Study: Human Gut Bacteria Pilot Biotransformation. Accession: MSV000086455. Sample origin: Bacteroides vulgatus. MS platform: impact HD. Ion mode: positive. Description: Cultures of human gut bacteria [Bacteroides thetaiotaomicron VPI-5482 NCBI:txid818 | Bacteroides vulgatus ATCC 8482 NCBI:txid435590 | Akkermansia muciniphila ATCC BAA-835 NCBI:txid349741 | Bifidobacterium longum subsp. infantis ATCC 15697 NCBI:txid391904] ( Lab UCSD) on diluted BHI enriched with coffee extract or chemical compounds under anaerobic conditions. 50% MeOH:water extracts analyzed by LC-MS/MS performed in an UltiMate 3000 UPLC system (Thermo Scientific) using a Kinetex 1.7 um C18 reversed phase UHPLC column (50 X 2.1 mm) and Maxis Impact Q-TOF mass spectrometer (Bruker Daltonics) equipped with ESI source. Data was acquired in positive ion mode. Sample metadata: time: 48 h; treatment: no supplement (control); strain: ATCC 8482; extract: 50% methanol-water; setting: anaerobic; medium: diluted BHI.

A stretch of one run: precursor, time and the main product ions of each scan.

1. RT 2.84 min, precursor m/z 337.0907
84.0311 | 118
86.0467 | 122
98.9291 | 142
101.9048 | 498
110.0272 | 236
119.9176 | 160
120.0385 | 211
129.0631 | 87
137.9346 | 166
155.9460 | 90
179.9328 | 613
197.9466 | 999
215.9587 | 799
292.9659 | 173

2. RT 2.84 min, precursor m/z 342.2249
70.0116 | 720
84.0314 | 223
86.0471 | 641
104.9889 | 190
110.0277 | 523
120.0390 | 233
129.0637 | 171
163.0426 | 254
183.0828 | 155
183.1194 | 428
184.1191 | 122
185.1337 | 106
211.1182 | 147
229.1298 | 999

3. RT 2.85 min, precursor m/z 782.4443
211.1192 | 54
243.0865 | 148
302.1558 | 47
308.1782 | 67
330.1866 | 68
338.1690 | 52
356.1795 | 121
427.2473 | 999
428.2527 | 270
455.2437 | 130
540.3394 | 54
542.2786 | 64
555.3093 | 50
782.4431 | 104

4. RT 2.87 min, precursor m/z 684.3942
70.0110 | 55
86.0470 | 119
133.0213 | 42
185.1353 | 34
213.0611 | 69
215.1129 | 198
230.0894 | 982
231.0920 | 101
243.1117 | 999
244.1133 | 124
329.1665 | 72
356.2065 | 422
357.2082 | 80
455.2797 | 111

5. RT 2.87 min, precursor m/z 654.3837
70.0101 | 29
86.0469 | 39
183.1194 | 64
200.1114 | 135
211.1182 | 95
228.1091 | 50
233.1243 | 35
308.1807 | 80
330.1871 | 142
331.1916 | 47
337.0906 | 66
427.2474 | 999
428.2512 | 265
429.2539 | 38

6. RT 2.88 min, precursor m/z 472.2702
86.0098 | 413
86.0463 | 168
110.0274 | 81
116.0283 | 114
120.0387 | 131
129.0632 | 115
143.0450 | 413
143.0818 | 214
155.0466 | 68
171.0444 | 537
189.0952 | 221
213.0935 | 123
302.1553 | 999
303.1583 | 209

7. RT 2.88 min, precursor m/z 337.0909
84.0305 | 94
86.0475 | 187
98.9285 | 134
101.9050 | 477
110.0286 | 271
119.9184 | 310
120.0403 | 258
129.0602 | 116
143.0807 | 381
179.9328 | 542
197.9459 | 999
215.9594 | 949
292.9694 | 112
337.0900 | 98

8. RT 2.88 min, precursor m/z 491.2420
70.0109 | 489
116.0277 | 211
120.0395 | 588
136.0382 | 333
183.1179 | 343
199.0805 | 501
213.0975 | 999
217.1092 | 335
227.0781 | 464
229.0948 | 294
229.1316 | 388
251.0993 | 171
344.1671 | 529
351.1901 | 169

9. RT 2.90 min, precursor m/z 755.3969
86.0468 | 83
184.0787 | 117
212.0767 | 717
213.0793 | 77
229.1303 | 999
230.1332 | 145
309.1329 | 67
316.1343 | 76
343.1830 | 91
423.2160 | 70
440.2436 | 790
441.2456 | 201
527.2439 | 106
755.3972 | 101

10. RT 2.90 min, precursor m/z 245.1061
70.0111 | 106
98.0135 | 276
103.0091 | 90
120.0391 | 809
121.0425 | 67
126.0370 | 30
131.0106 | 28
153.0316 | 116
154.0385 | 999
155.0417 | 75
172.0803 | 161
185.9653 | 29
217.1085 | 76
245.1065 | 107

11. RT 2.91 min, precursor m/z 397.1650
70.0116 | 279
86.0467 | 765
115.0424 | 199
201.0928 | 186
259.0852 | 215
297.0983 | 999
317.0428 | 215
326.1147 | 173
341.1226 | 452
364.1058 | 217
381.1306 | 217
382.1165 | 546
383.1121 | 274
397.1632 | 500

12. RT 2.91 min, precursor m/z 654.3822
183.1182 | 46
195.0855 | 40
200.1116 | 139
211.1177 | 98
213.0978 | 46
228.1103 | 75
233.1260 | 47
308.1812 | 89
312.1790 | 35
325.1722 | 34
330.1866 | 180
337.0900 | 66
427.2466 | 999
428.2516 | 216

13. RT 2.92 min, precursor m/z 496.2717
70.0112 | 614
86.0470 | 204
120.0389 | 193
129.0609 | 201
155.0446 | 178
183.0473 | 203
183.1179 | 959
213.0972 | 129
215.1122 | 176
238.0963 | 150
266.0940 | 821
267.0984 | 250
351.1903 | 999
352.1910 | 210

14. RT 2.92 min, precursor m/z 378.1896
70.0107 | 725
86.0479 | 403
116.0277 | 248
120.0393 | 313
157.0255 | 390
167.0483 | 497
175.0397 | 342
183.1207 | 249
184.0788 | 326
201.0955 | 186
203.0395 | 299
212.0771 | 999
229.1305 | 952
309.1300 | 448

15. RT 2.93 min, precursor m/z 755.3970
86.0471 | 85
184.0782 | 117
212.0766 | 706
213.0798 | 86
229.1306 | 999
230.1346 | 121
244.1072 | 75
316.1357 | 96
343.1842 | 109
413.1944 | 79
440.2440 | 732
441.2462 | 179
527.2416 | 82
755.3981 | 96

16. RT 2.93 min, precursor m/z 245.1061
70.0117 | 149
98.0134 | 290
103.0090 | 121
120.0393 | 806
121.0429 | 116
153.0319 | 113
154.0387 | 999
168.8843 | 102
172.0794 | 91
185.9636 | 92
186.8982 | 129
200.9888 | 87
217.1058 | 72
245.1031 | 86

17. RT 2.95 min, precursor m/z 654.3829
86.0459 | 47
183.1190 | 66
195.0844 | 48
200.1111 | 159
211.1182 | 126
213.0977 | 63
228.1089 | 63
233.1238 | 40
308.1825 | 105
330.1881 | 160
331.1932 | 45
337.0905 | 115
427.2466 | 999
428.2500 | 222

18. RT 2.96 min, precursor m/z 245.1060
70.0112 | 206
86.0461 | 108
98.0138 | 203
103.0099 | 79
120.0389 | 835
137.0317 | 71
153.0298 | 99
154.0388 | 999
155.0446 | 85
172.0792 | 127
185.9634 | 105
186.8983 | 92
217.1075 | 72
245.1051 | 71

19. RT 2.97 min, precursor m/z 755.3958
86.0474 | 107
167.0506 | 67
184.0767 | 97
195.0474 | 65
212.0772 | 525
229.1304 | 999
230.1333 | 168
244.1094 | 106
316.1352 | 84
413.1930 | 85
440.2430 | 653
441.2484 | 173
527.2469 | 139
755.3978 | 135

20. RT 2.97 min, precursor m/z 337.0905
70.0114 | 94
101.9043 | 390
110.0277 | 375
119.9185 | 221
120.0388 | 237
137.9328 | 100
147.0767 | 113
155.9459 | 88
179.9330 | 438
197.9459 | 999
215.9593 | 856
244.1436 | 145
257.9588 | 84
337.0909 | 92

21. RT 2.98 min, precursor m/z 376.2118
70.0113 | 205
103.0089 | 36
120.0392 | 542
121.0428 | 39
183.1185 | 62
217.1096 | 85
229.1308 | 999
230.1340 | 112
245.1070 | 47

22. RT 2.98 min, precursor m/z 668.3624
70.0110 | 90
86.0481 | 103
116.0273 | 90
183.1170 | 81
184.0778 | 97
212.0769 | 483
213.0962 | 293
229.1308 | 999
230.1313 | 125
326.1555 | 105
343.1856 | 93
427.2464 | 86
440.2427 | 284
441.2405 | 77

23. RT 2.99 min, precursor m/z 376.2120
70.0111 | 276
86.0468 | 33
98.0134 | 21
103.0086 | 42
120.0393 | 650
121.0428 | 60
183.1189 | 65
217.1075 | 81
229.1305 | 999
230.1345 | 115
245.1074 | 36

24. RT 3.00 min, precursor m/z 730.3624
70.0107 | 87
129.0629 | 63
147.0759 | 118
217.1076 | 200
226.1287 | 127
244.1433 | 999
245.1075 | 60
245.1470 | 152
340.1196 | 223
358.1222 | 45
391.2231 | 64
459.2018 | 55
488.2828 | 135
730.3627 | 918

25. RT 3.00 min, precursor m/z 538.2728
198.0624 | 178
228.0788 | 198
229.1306 | 479
246.0900 | 211
264.1024 | 999
265.1056 | 214
295.1296 | 179
336.1421 | 199
343.1514 | 320
454.2264 | 588
455.2315 | 201
484.2428 | 156
502.2525 | 606
503.2602 | 229

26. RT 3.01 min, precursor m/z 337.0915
70.0118 | 125
84.0297 | 109
98.9294 | 110
101.9044 | 524
110.0272 | 579
119.9194 | 134
120.0391 | 168
147.0749 | 124
179.9326 | 496
197.9464 | 999
215.9587 | 644
244.1435 | 147
292.9693 | 141
337.0916 | 189

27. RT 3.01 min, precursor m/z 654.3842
171.0466 | 55
183.1198 | 58
195.0851 | 74
200.1118 | 180
211.1176 | 131
213.0957 | 49
228.1105 | 84
308.1850 | 73
326.1907 | 55
330.1900 | 125
337.0923 | 260
338.0938 | 49
427.2473 | 999
428.2516 | 218

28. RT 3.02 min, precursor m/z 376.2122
70.0114 | 236
103.0091 | 27
120.0392 | 626
121.0427 | 57
183.1186 | 52
217.1084 | 60
229.1309 | 999
230.1342 | 122
245.1065 | 29
376.2123 | 21

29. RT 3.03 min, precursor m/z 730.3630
70.0107 | 95
129.0625 | 70
147.0768 | 98
217.1071 | 242
226.1302 | 136
244.1433 | 999
245.1055 | 64
245.1472 | 137
340.1190 | 203
391.2236 | 51
459.1991 | 64
488.2797 | 145
489.2836 | 53
730.3602 | 939

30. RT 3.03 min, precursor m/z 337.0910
70.0117 | 113
84.0310 | 112
101.9040 | 450
110.0284 | 607
119.9198 | 226
120.0406 | 134
129.0625 | 183
147.0761 | 145
179.9328 | 463
197.9464 | 999
215.9591 | 904
217.1069 | 97
244.1427 | 204
292.9661 | 115

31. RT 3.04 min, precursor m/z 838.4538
155.0468 | 170
183.1193 | 178
230.0902 | 406
245.1076 | 199
252.1116 | 155
337.2078 | 650
365.2082 | 584
366.2076 | 154
577.2960 | 167
594.3264 | 999
595.3246 | 324
609.3391 | 319
610.3456 | 136
838.4523 | 923

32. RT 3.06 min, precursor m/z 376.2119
70.0109 | 298
86.0474 | 28
103.0096 | 39
120.0392 | 658
121.0412 | 40
183.1192 | 66
217.1076 | 81
229.1307 | 999
230.1343 | 130
245.1066 | 35

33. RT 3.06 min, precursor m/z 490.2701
86.0467 | 202
114.0481 | 641
116.0286 | 565
128.0675 | 371
129.0615 | 198
185.1350 | 156
198.0838 | 214
212.1017 | 234
213.0992 | 218
216.0976 | 315
227.1503 | 999
234.1100 | 263
248.1286 | 147
255.1494 | 422

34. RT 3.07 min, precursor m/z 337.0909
84.0314 | 134
98.9297 | 98
101.9042 | 438
110.0271 | 660
119.9180 | 211
120.0392 | 145
129.0625 | 98
130.0471 | 136
147.0764 | 91
179.9333 | 573
197.9464 | 999
215.9588 | 734
244.1427 | 140
292.9702 | 110

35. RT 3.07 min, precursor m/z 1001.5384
292.1111 | 338
310.1981 | 205
421.1637 | 597
422.1644 | 161
581.3646 | 999
582.3655 | 318
617.2940 | 419
618.2949 | 201
710.4107 | 216
730.3793 | 685
731.3828 | 299
787.4022 | 576
788.4022 | 200
1001.5403 | 964

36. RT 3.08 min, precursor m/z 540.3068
70.0113 | 250
86.0474 | 202
173.0961 | 693
183.1183 | 200
201.0964 | 149
211.1174 | 214
215.1128 | 243
226.0935 | 460
330.1888 | 307
340.1488 | 569
427.2461 | 999
428.2509 | 206
453.2398 | 605
454.2366 | 266

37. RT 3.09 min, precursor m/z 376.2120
70.0110 | 267
86.0466 | 48
103.0088 | 54
104.9890 | 33
110.0282 | 45
120.0391 | 740
121.0414 | 43
170.0270 | 41
183.1170 | 81
217.1088 | 92
229.1302 | 999
230.1354 | 104
245.1049 | 37
292.9654 | 34

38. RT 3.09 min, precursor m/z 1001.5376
215.1123 | 277
292.1118 | 363
310.1968 | 228
421.1651 | 569
581.3636 | 999
582.3704 | 410
617.2937 | 390
702.3818 | 255
710.4073 | 253
730.3795 | 728
731.3815 | 410
787.4038 | 777
788.4061 | 331
1001.5383 | 937

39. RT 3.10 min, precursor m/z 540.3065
86.0467 | 216
120.0226 | 183
173.0972 | 599
211.1174 | 199
215.1139 | 304
226.0937 | 327
330.1887 | 287
340.1481 | 687
341.1503 | 173
425.2432 | 162
427.2482 | 999
428.2503 | 330
453.2385 | 586
454.2372 | 294

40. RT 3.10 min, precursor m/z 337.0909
70.0114 | 118
98.9284 | 110
101.9035 | 447
110.0273 | 482
119.9198 | 180
129.0605 | 83
130.0463 | 102
137.9319 | 92
147.0751 | 102
179.9319 | 586
197.9462 | 999
215.9597 | 995
244.1446 | 229
292.9689 | 94

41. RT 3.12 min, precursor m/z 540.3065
70.0112 | 210
86.0464 | 260
173.0976 | 664
183.1182 | 248
201.0949 | 232
211.1184 | 193
215.1136 | 185
226.0959 | 247
330.1914 | 280
340.1479 | 662
425.2417 | 240
427.2470 | 999
428.2511 | 264
453.2387 | 677

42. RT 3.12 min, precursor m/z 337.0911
70.0116 | 133
84.0309 | 177
101.9047 | 597
110.0269 | 476
119.9204 | 186
129.0621 | 126
130.0465 | 105
137.9326 | 117
179.9331 | 709
197.9454 | 999
215.9597 | 852
244.1421 | 231
257.9560 | 101
337.0890 | 111

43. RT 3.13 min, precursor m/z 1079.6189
340.1440 | 78
425.2379 | 47
427.2461 | 999
428.2517 | 188
453.2419 | 109
540.2769 | 69
625.3694 | 41
635.3450 | 82
636.3423 | 76
653.3634 | 244
654.3659 | 100
852.4880 | 68
879.4882 | 87
1079.6166 | 183

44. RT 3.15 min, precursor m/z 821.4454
155.0462 | 141
169.1012 | 501
215.1132 | 977
272.1410 | 419
338.1214 | 424
385.2336 | 327
409.1994 | 552
410.2034 | 130
437.1957 | 999
438.1994 | 233
550.2849 | 347
551.2861 | 124
581.3636 | 214
607.3080 | 250

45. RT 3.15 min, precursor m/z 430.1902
70.0124 | 80
72.0279 | 132
270.1114 | 89
287.1381 | 108
310.1440 | 341
316.1275 | 109
330.1243 | 134
371.6502 | 71
380.6543 | 999
381.1552 | 482
381.6517 | 106
407.1855 | 72
423.1816 | 71
430.1902 | 554

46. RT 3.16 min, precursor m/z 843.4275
147.0410 | 9
199.0809 | 8
215.1151 | 15
230.0872 | 12
272.1433 | 9
338.1171 | 9
385.2314 | 14
409.1934 | 9
428.2056 | 9
437.1979 | 9
603.3442 | 39
744.3539 | 36
745.3605 | 23
843.4282 | 999

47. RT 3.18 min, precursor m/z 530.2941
70.0116 | 80
120.0391 | 93
127.0462 | 381
155.0467 | 542
156.0502 | 33
183.1203 | 40
217.1076 | 46
229.1307 | 999
230.1346 | 153
274.1357 | 28
284.1209 | 77
302.1329 | 53
376.2150 | 25
399.1915 | 31

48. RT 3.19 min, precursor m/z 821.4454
155.0461 | 145
169.1002 | 390
197.0998 | 135
215.1132 | 999
272.1405 | 297
338.1215 | 387
385.2366 | 276
409.1986 | 409
437.1955 | 715
438.1970 | 252
550.2879 | 292
551.2874 | 127
581.3682 | 234
607.3098 | 224

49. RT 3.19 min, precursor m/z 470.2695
70.0112 | 138
127.0487 | 145
136.0358 | 98
155.0470 | 218
185.0731 | 133
197.0729 | 133
229.1017 | 100
229.1318 | 999
244.1410 | 98
342.1931 | 267
353.1842 | 97
393.2114 | 117
410.2378 | 160
467.2631 | 291

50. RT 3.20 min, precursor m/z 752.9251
215.1134 | 999
216.1174 | 131
226.0957 | 152
316.1711 | 245
340.1470 | 255
341.1544 | 119
453.2377 | 385
541.2897 | 124
620.3397 | 151
635.3528 | 139
638.3504 | 258
639.3516 | 135
653.3636 | 504
654.3621 | 212

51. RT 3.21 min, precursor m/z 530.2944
70.0106 | 186
84.0305 | 36
86.0471 | 45
110.0279 | 45
120.0391 | 102
127.0464 | 333
155.0465 | 512
156.0472 | 72
183.1198 | 38
229.1307 | 999
230.1314 | 150
274.1341 | 45
284.1221 | 112
302.1295 | 65

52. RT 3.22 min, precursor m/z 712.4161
70.0094 | 33
116.0262 | 38
183.0927 | 78
185.0622 | 40
212.0758 | 61
217.0555 | 90
223.0947 | 64
229.1301 | 276
320.1536 | 36
439.2349 | 85
440.2434 | 59
599.3342 | 37
710.3177 | 44
712.4204 | 999

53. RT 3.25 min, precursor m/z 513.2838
70.0112 | 101
120.0400 | 114
171.1168 | 290
195.0846 | 80
199.1163 | 97
217.1072 | 103
245.0918 | 999
246.0946 | 101
342.1674 | 272
358.1994 | 99
427.2618 | 104
455.2584 | 323
456.2620 | 83
472.2868 | 131

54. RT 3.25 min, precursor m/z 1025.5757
245.0922 | 47
342.1686 | 68
373.1616 | 48
455.2580 | 107
583.3231 | 267
584.3251 | 104
653.4030 | 82
654.4044 | 40
781.4651 | 373
782.4696 | 160
827.4360 | 999
828.4377 | 442
829.4401 | 117
1025.5757 | 411

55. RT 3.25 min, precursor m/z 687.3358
70.0107 | 70
167.0488 | 61
212.0768 | 145
217.0563 | 188
229.1306 | 999
230.1342 | 114
288.1007 | 100
309.1315 | 45
343.1834 | 44
440.2435 | 206
441.2486 | 48
534.2170 | 122
535.2160 | 54
647.3094 | 49

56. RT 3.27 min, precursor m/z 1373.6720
212.0789 | 253
229.1304 | 497
440.2432 | 999
441.2444 | 241
534.2153 | 220
553.3267 | 138
821.3337 | 202
822.3406 | 114
906.4263 | 213
916.4019 | 252
934.4241 | 890
935.4289 | 477
1145.5220 | 164
1373.6704 | 521

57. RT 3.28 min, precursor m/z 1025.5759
245.0912 | 73
342.1671 | 92
373.1594 | 45
455.2585 | 104
583.3238 | 342
584.3255 | 107
653.4018 | 71
654.4031 | 47
781.4643 | 361
782.4695 | 165
827.4362 | 999
828.4373 | 475
829.4401 | 129
1025.5757 | 379

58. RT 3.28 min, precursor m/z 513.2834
70.0111 | 129
120.0395 | 138
171.1182 | 369
195.0846 | 98
199.1167 | 102
217.1071 | 167
245.0919 | 999
246.0979 | 95
342.1693 | 323
358.2008 | 111
427.2631 | 160
455.2589 | 414
472.2869 | 152
486.2666 | 106

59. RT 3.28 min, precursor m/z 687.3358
183.1216 | 73
212.0773 | 240
213.0987 | 138
217.0568 | 151
229.1313 | 999
230.1337 | 126
288.1023 | 84
309.1285 | 116
343.1806 | 79
428.2039 | 82
440.2428 | 150
534.2206 | 102
647.3077 | 83
685.3721 | 154

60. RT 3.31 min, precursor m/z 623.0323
289.9248 | 50
331.9386 | 70
351.9454 | 76
393.9594 | 167
413.9667 | 107
415.9633 | 106
455.9802 | 173
457.9785 | 56
475.9858 | 184
477.9839 | 325
540.0026 | 840
541.0074 | 94
558.0150 | 255
623.0319 | 999

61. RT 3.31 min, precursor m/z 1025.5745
245.0898 | 57
342.1680 | 102
373.1617 | 81
455.2601 | 89
583.3240 | 348
584.3260 | 119
653.4111 | 59
682.3878 | 65
781.4643 | 393
782.4674 | 274
827.4329 | 999
828.4341 | 473
829.4412 | 119
1025.5737 | 415

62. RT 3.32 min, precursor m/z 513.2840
70.0102 | 186
110.0273 | 108
116.0286 | 155
120.0387 | 265
171.1160 | 300
199.1145 | 102
209.0677 | 119
217.1051 | 118
227.0814 | 122
245.0898 | 999
246.0950 | 143
342.1685 | 217
427.2598 | 136
455.2589 | 349

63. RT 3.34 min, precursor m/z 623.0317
331.9395 | 112
351.9478 | 68
353.9421 | 64
393.9604 | 155
413.9686 | 111
415.9632 | 128
455.9810 | 148
457.9756 | 51
475.9883 | 200
477.9832 | 318
540.0032 | 837
541.0064 | 112
558.0139 | 308
623.0319 | 999

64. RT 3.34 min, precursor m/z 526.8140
70.0109 | 145
86.0467 | 109
155.0466 | 34
183.1185 | 67
229.1302 | 999
230.1339 | 161
313.6771 | 48
376.2081 | 50
398.7335 | 83
399.2371 | 39
441.7558 | 105
442.2621 | 46
523.3311 | 62
524.3262 | 33

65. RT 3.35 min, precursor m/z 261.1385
86.0474 | 144
98.9287 | 999
101.9044 | 225
116.9439 | 415
120.0386 | 699
134.9585 | 377
152.9721 | 122
156.9928 | 168
158.9687 | 130
167.9518 | 185
182.9759 | 217
185.9628 | 291
188.1146 | 224
200.9902 | 263

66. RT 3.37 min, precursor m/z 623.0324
331.9383 | 59
351.9473 | 48
353.9441 | 48
393.9600 | 169
413.9674 | 105
415.9639 | 132
455.9821 | 135
457.9739 | 57
475.9896 | 173
477.9832 | 347
540.0020 | 786
541.0046 | 86
558.0132 | 319
623.0320 | 999

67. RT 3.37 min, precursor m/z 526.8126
70.0115 | 122
86.0460 | 130
104.9885 | 35
143.0819 | 86
155.0453 | 54
183.1188 | 36
226.1284 | 36
229.1305 | 999
230.1319 | 160
313.6775 | 51
398.7362 | 97
410.2410 | 72
442.2613 | 65
524.3325 | 46

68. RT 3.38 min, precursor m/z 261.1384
98.9288 | 999
101.9037 | 159
116.9441 | 528
119.9186 | 83
120.0397 | 589
134.9588 | 247
156.9939 | 92
158.9655 | 131
167.9504 | 158
182.9772 | 256
185.9612 | 185
188.1124 | 138
194.9888 | 107
200.9901 | 410

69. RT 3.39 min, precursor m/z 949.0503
116.0270 | 60
213.0972 | 999
214.1026 | 235
215.1099 | 36
230.0869 | 74
340.1538 | 48
453.2385 | 55
625.3741 | 35
635.3492 | 49
638.3669 | 42
653.3654 | 177
654.3607 | 57
725.4138 | 31
933.5490 | 57

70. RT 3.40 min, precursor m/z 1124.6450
342.1685 | 83
344.1692 | 89
455.2570 | 122
472.2348 | 90
583.3222 | 407
584.3273 | 163
653.4039 | 86
781.4644 | 503
782.4683 | 209
827.4375 | 118
926.5046 | 999
927.5080 | 482
928.5107 | 168
1124.6448 | 498

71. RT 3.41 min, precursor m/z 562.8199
120.0396 | 303
171.1175 | 999
199.0799 | 585
199.1166 | 633
227.0779 | 827
229.0953 | 330
245.0992 | 413
342.1654 | 589
344.1692 | 878
427.2646 | 274
455.2589 | 759
472.2871 | 463
486.2663 | 303
555.3281 | 347

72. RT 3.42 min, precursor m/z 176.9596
71.9005 | 87
85.9556 | 75
91.0047 | 92
94.9630 | 144
98.9293 | 999
100.9562 | 48
101.9030 | 99
103.9704 | 147
115.9632 | 127
116.9437 | 362
134.9578 | 245
152.9712 | 147

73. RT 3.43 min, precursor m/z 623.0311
289.9247 | 46
331.9373 | 59
351.9455 | 62
393.9600 | 180
413.9673 | 115
415.9618 | 146
455.9803 | 162
475.9889 | 176
477.9833 | 329
540.0032 | 838
541.0070 | 95
558.0142 | 286
623.0327 | 999

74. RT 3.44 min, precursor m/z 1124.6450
342.1647 | 90
344.1694 | 126
455.2614 | 153
472.2325 | 129
583.3226 | 484
584.3224 | 150
781.4652 | 490
782.4706 | 299
827.4333 | 88
828.4402 | 63
926.5057 | 999
927.5082 | 470
928.5070 | 174
1124.6451 | 537

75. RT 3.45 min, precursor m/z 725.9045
230.0893 | 64
245.0907 | 999
246.0926 | 92
296.1801 | 134
342.1671 | 66
395.2548 | 59
455.2570 | 76
508.2727 | 55
525.3000 | 91
583.3223 | 251
584.3247 | 82
606.3584 | 96
624.3717 | 171
625.3768 | 55

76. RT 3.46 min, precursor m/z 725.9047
245.0907 | 999
246.0944 | 117
296.1785 | 125
337.0859 | 68
355.1445 | 73
395.2549 | 72
455.2550 | 61
472.2795 | 63
525.3002 | 118
583.3218 | 234
584.3288 | 62
606.3599 | 93
624.3741 | 195
625.3782 | 62

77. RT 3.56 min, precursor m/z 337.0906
84.0310 | 117
101.9041 | 504
110.0277 | 346
119.9195 | 169
137.9344 | 83
155.9458 | 65
179.9334 | 624
197.9469 | 999
215.9589 | 853
217.9623 | 70
274.9575 | 111
275.9664 | 74
292.9690 | 116
337.0927 | 163

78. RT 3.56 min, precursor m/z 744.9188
70.0104 | 106
169.1018 | 489
197.1016 | 128
229.1306 | 999
230.1349 | 110
338.1207 | 599
409.1992 | 489
437.1984 | 583
438.2003 | 104
550.2852 | 189
607.3088 | 105
624.8921 | 123
625.3825 | 93
686.4015 | 81

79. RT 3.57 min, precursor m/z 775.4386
70.0104 | 98
199.0815 | 87
227.0783 | 261
230.0899 | 98
296.1836 | 120
344.1697 | 999
345.1725 | 237
381.2014 | 83
395.2587 | 91
508.2745 | 110
525.3012 | 123
583.3229 | 234
606.3691 | 121
624.3738 | 280

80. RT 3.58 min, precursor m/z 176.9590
71.8971 | 149
91.0036 | 74
94.9616 | 249
97.9465 | 98
98.9293 | 999
101.9082 | 72
103.9691 | 139
113.9168 | 59
115.9639 | 144
116.9450 | 528
132.9584 | 61
134.9570 | 185
137.9339 | 92
152.9697 | 70

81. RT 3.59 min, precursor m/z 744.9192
169.1006 | 758
170.1024 | 94
197.0993 | 147
229.1302 | 999
230.1378 | 201
338.1205 | 446
339.1212 | 95
409.1974 | 527
437.1952 | 886
438.2020 | 143
550.2839 | 196
607.3136 | 86
624.8790 | 142
686.3993 | 124

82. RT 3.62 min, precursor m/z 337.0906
70.0120 | 79
98.9292 | 207
101.9049 | 504
110.0270 | 391
119.9181 | 166
137.9321 | 109
179.9328 | 540
197.9456 | 895
215.9590 | 999
244.1404 | 106
257.9544 | 113
274.9563 | 57
292.9679 | 120
337.0909 | 179

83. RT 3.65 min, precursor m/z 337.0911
98.9281 | 106
101.9043 | 448
110.0271 | 260
119.9180 | 175
137.9334 | 95
147.0759 | 82
155.9468 | 81
179.9327 | 371
197.9455 | 999
215.9592 | 711
244.1423 | 78
256.9425 | 77
292.9664 | 123
337.0872 | 123

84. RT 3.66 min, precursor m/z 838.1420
226.0934 | 70
245.0899 | 999
246.0989 | 113
340.1458 | 124
342.1658 | 109
425.2485 | 79
453.2402 | 185
455.2618 | 77
472.2835 | 75
583.3228 | 410
584.3354 | 112
653.3582 | 303
654.3713 | 117
827.4330 | 135

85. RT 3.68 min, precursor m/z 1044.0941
245.0907 | 999
246.0948 | 172
342.1725 | 101
355.1448 | 83
373.1551 | 106
455.2644 | 117
456.2647 | 72
472.2849 | 83
583.3212 | 269
584.3213 | 159
827.4348 | 321
828.4354 | 207
829.4479 | 83
865.4851 | 140

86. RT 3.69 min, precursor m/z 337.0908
98.9294 | 78
101.9040 | 392
110.0288 | 241
116.9423 | 77
119.9181 | 112
130.0461 | 80
179.9334 | 565
197.9458 | 999
199.9445 | 80
215.9588 | 939
244.1412 | 105
257.9533 | 73
292.9698 | 151
337.0905 | 141

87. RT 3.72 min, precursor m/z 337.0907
70.0111 | 111
84.0316 | 162
98.9297 | 130
101.9038 | 589
110.0277 | 289
116.9438 | 107
119.9190 | 202
137.9321 | 218
179.9332 | 700
197.9470 | 897
215.9583 | 999
274.9561 | 123
292.9688 | 175
337.0909 | 335

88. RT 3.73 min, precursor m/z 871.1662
227.0801 | 185
247.1057 | 136
296.1797 | 99
342.1668 | 171
344.1702 | 999
345.1692 | 309
453.2369 | 217
455.2649 | 146
473.2778 | 120
583.3184 | 406
584.3364 | 122
638.3582 | 200
653.3610 | 532
654.3591 | 155

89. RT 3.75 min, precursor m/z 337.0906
70.0108 | 71
84.0324 | 88
101.9044 | 541
110.0279 | 330
119.9179 | 214
129.0600 | 82
179.9324 | 450
197.9465 | 999
215.9594 | 819
244.1451 | 65
257.9561 | 83
274.9545 | 178
292.9695 | 102
337.0940 | 214

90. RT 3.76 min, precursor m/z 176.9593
71.8982 | 62
94.9616 | 129
98.9288 | 999
101.9036 | 53
115.9626 | 73
116.9434 | 379
118.8752 | 77
124.9711 | 58
134.9573 | 372
152.9727 | 60

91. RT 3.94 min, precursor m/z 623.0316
331.9371 | 67
351.9473 | 49
393.9593 | 154
413.9684 | 106
415.9618 | 94
455.9813 | 151
457.9805 | 49
475.9879 | 177
477.9836 | 350
478.9828 | 50
540.0029 | 819
541.0068 | 113
558.0136 | 288
623.0321 | 999
